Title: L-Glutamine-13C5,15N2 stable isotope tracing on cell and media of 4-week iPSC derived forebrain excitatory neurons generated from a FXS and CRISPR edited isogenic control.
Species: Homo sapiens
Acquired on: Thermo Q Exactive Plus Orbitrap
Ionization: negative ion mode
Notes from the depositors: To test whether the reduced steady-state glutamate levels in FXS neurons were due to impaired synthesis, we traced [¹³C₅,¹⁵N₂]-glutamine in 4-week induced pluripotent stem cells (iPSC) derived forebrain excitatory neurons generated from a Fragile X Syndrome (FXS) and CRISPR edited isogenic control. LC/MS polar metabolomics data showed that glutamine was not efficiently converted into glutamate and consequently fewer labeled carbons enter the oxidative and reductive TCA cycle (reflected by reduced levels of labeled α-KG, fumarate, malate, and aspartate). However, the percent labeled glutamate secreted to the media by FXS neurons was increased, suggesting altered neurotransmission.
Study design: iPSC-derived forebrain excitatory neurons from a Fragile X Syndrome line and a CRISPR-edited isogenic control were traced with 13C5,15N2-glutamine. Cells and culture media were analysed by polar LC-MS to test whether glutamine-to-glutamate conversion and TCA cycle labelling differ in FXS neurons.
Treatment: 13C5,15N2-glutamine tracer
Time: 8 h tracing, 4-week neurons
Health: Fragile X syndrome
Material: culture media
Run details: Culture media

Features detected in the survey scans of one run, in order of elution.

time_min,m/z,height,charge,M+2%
12.18,164.057,1.8e5,-,-
12.18,231.089,1.8e5,-,-
12.18,201.089,1.8e5,-,-
12.18,141.020,1.7e5,-,-
12.18,253.085,1.7e5,-,-
12.18,180.041,1.7e5,-,-
12.18,229.073,1.7e5,-,-
12.18,124.014,1.7e5,-,-
12.18,135.038,1.7e5,-,-
12.18,73.016,1.6e5,-,-
12.18,252.100,1.6e5,-,-
12.18,149.071,1.6e5,-,-
12.18,227.105,1.6e5,-,-
12.18,195.067,1.6e5,-,-
12.18,197.057,1.6e5,-,-
12.18,282.111,1.6e5,-,-
12.18,231.100,1.5e5,-,-
12.18,168.077,1.5e5,-,-
12.18,92.013,1.4e5,-,-
12.18,127.014,1.4e5,-,-
12.18,258.100,1.4e5,-,-
12.18,271.095,1.4e5,-,-
12.18,108.032,1.4e5,-,-
12.18,238.073,1.3e5,-,-
12.18,221.068,1.3e5,-,-
12.18,121.059,1.3e5,-,-
12.18,96.044,1.3e5,-,-
12.18,119.043,1.3e5,-,-
12.18,285.111,1.3e5,-,-
12.18,121.003,1.3e5,-,-
12.18,234.100,1.2e5,-,-
12.18,259.095,1.2e5,-,-
12.18,151.070,1.2e5,-,-
12.18,222.078,1.2e5,-,-
12.18,204.052,1.2e5,-,-
12.18,235.083,1.2e5,-,-
12.23,172.957,6.2e5,-,-
12.28,154.946,1.9e5,-,-
12.30,78.958,7.9e5,-,-
12.30,194.905,4.1e5,-,-
12.35,209.009,2.9e5,-,-
12.35,228.089,2.4e5,-,-
12.35,165.018,1.8e5,-,-
12.35,183.067,1.7e5,-,-
12.35,199.062,1.7e5,-,-
12.35,147.055,1.3e5,-,-
12.45,159.527,5.5e5,-,-
12.45,196.061,3.6e5,-,-
12.45,424.037,1.8e5,1,-
12.45,324.077,1.5e5,-,-
12.45,307.069,1.3e5,-,-
12.45,128.526,1.3e5,-,-
12.45,663.116,7.7e5,1,8
12.45,284.041,3.9e5,-,-
12.45,325.080,3.3e5,1,22
12.45,641.133,2.1e5,1,9
12.45,445.942,1.2e5,-,-
12.47,216.051,8.5e5,1,-
12.47,111.008,5.1e5,-,-
12.47,685.098,1.9e5,-,-
12.47,146.045,1.8e5,-,-
12.47,447.943,1.8e5,-,-
12.47,419.988,2.5e5,-,-
12.47,320.047,2.1e5,-,-
12.47,326.075,1.4e5,-,-
12.49,173.008,1.6e5,-,-
12.49,441.944,1.2e5,-,-
12.49,302.038,1.2e5,-,-
12.52,320.078,1.9e5,-,-
12.52,364.027,1.7e5,1,-
12.54,159.067,9.7e5,-,-
12.54,175.062,9.5e5,-,-
12.54,124.050,9.2e5,-,-
12.54,123.055,9.0e5,-,-
12.54,107.043,8.8e5,-,-
12.54,150.066,8.5e5,-,-
12.54,108.019,8.4e5,-,-
12.54,147.067,8.2e5,-,-
12.54,186.078,7.5e5,-,-
12.54,162.066,7.2e5,-,-
12.54,149.046,6.8e5,-,-
12.54,187.062,6.5e5,-,-
12.54,189.077,6.3e5,-,-
12.54,160.051,6.0e5,-,-
12.54,116.024,5.6e5,-,-
12.54,119.024,5.5e5,-,-
12.54,137.035,5.4e5,-,-
12.54,144.056,5.4e5,-,-
12.54,173.046,5.1e5,-,-
12.54,202.073,5.1e5,-,-
12.54,172.062,5.0e5,-,-
12.54,177.077,4.7e5,-,-
12.54,146.071,4.5e5,-,-
12.54,123.019,4.4e5,-,-
12.54,164.046,4.4e5,-,-
12.54,216.089,4.4e5,-,-
12.54,198.078,4.1e5,-,-
12.54,135.055,3.9e5,-,-
12.54,214.073,3.9e5,-,-
12.54,201.078,3.8e5,-,-
12.54,184.062,3.6e5,-,-
12.54,117.019,3.5e5,-,-
12.54,96.008,3.4e5,-,-
12.54,158.046,3.3e5,-,-
12.54,173.082,3.3e5,-,-
12.54,174.066,3.3e5,-,-
12.54,120.019,3.1e5,-,-
12.54,139.050,3.1e5,-,-
12.54,191.057,3.0e5,-,-
12.54,178.061,3.0e5,-,-
12.54,89.013,3.0e5,-,-
12.54,151.050,3.0e5,-,-
12.54,96.055,3.0e5,-,-
12.54,135.030,2.9e5,-,-
12.54,205.073,2.9e5,-,-
12.54,134.071,2.9e5,-,-
12.54,183.067,2.8e5,-,-
12.54,188.057,2.8e5,-,-
12.54,158.035,2.7e5,-,-
12.54,159.030,2.7e5,-,-
12.54,228.089,2.7e5,-,-
12.54,147.030,2.6e5,-,-
12.54,193.072,2.6e5,-,-
12.54,119.060,2.6e5,-,-
12.54,161.082,2.6e5,-,-
12.54,210.078,2.6e5,-,-
12.54,135.019,2.5e5,-,-
12.54,135.067,2.5e5,-,-
12.54,176.046,2.5e5,-,-
12.54,160.062,2.5e5,-,-
12.54,225.089,2.4e5,-,-
12.54,127.050,2.4e5,-,-
12.54,185.082,2.4e5,-,-
12.54,165.077,2.3e5,-,-
12.54,155.035,2.3e5,-,-
12.54,162.078,2.3e5,-,-
12.54,200.057,2.3e5,-,-
12.54,156.056,2.2e5,-,-
12.54,98.035,2.2e5,-,-
12.54,200.094,2.2e5,-,-
12.54,213.089,2.2e5,-,-
12.54,199.062,2.1e5,-,-
12.54,169.051,2.1e5,-,-
12.54,203.057,2.0e5,-,-
12.54,176.057,2.0e5,-,-
12.54,211.073,2.0e5,-,-
12.54,204.089,2.0e5,-,-
12.54,176.082,1.9e5,-,-
12.54,149.035,1.9e5,-,-
12.54,142.040,1.9e5,-,-
12.54,212.094,1.9e5,-,-
12.54,190.061,1.9e5,-,-
12.54,162.030,1.8e5,-,-
12.54,174.078,1.8e5,-,-
12.54,191.093,1.8e5,-,-
12.54,180.077,1.8e5,-,-
12.54,230.105,1.8e5,-,-
12.54,84.019,1.7e5,-,-
12.54,164.082,1.7e5,-,-
12.54,126.055,1.6e5,-,-
12.54,115.029,1.6e5,-,-
12.54,185.046,1.6e5,-,-
12.54,229.084,1.6e5,-,-
12.54,172.051,1.6e5,-,-
12.54,153.030,1.5e5,-,-
12.54,241.084,1.5e5,-,-
12.54,182.046,1.5e5,-,-
12.54,343.048,1.5e5,-,-
12.54,158.071,1.5e5,-,-
12.54,255.100,1.5e5,-,-
12.54,218.068,1.4e5,-,-
12.54,215.093,1.4e5,-,-
12.54,244.084,1.4e5,-,-
12.54,117.045,1.4e5,-,-
12.54,243.100,1.4e5,-,-
12.54,226.073,1.4e5,-,-
12.54,213.078,1.4e5,-,-
12.54,155.045,1.4e5,-,-
12.54,220.084,1.3e5,-,-
12.54,144.019,1.3e5,-,-
12.54,126.019,1.3e5,-,-
12.54,170.046,1.3e5,-,-
12.54,462.004,1.3e5,1,-
12.54,217.073,1.3e5,-,-
12.54,232.084,1.2e5,-,-
12.54,239.105,1.2e5,-,-
12.54,242.105,1.2e5,-,-
12.54,257.116,1.2e5,-,-
12.54,224.094,1.2e5,-,-
12.55,440.022,2.2e5,-,-
12.57,110.035,8.0e5,-,-
12.57,95.024,8.0e5,-,-
12.57,125.035,6.3e5,-,-
12.57,86.023,5.7e5,-,-
12.57,111.019,5.3e5,-,-
12.57,146.035,4.7e5,-,-
12.57,138.066,4.1e5,-,-
12.57,150.030,4.0e5,-,-
12.57,94.003,3.8e5,-,-
12.57,152.046,3.7e5,-,-
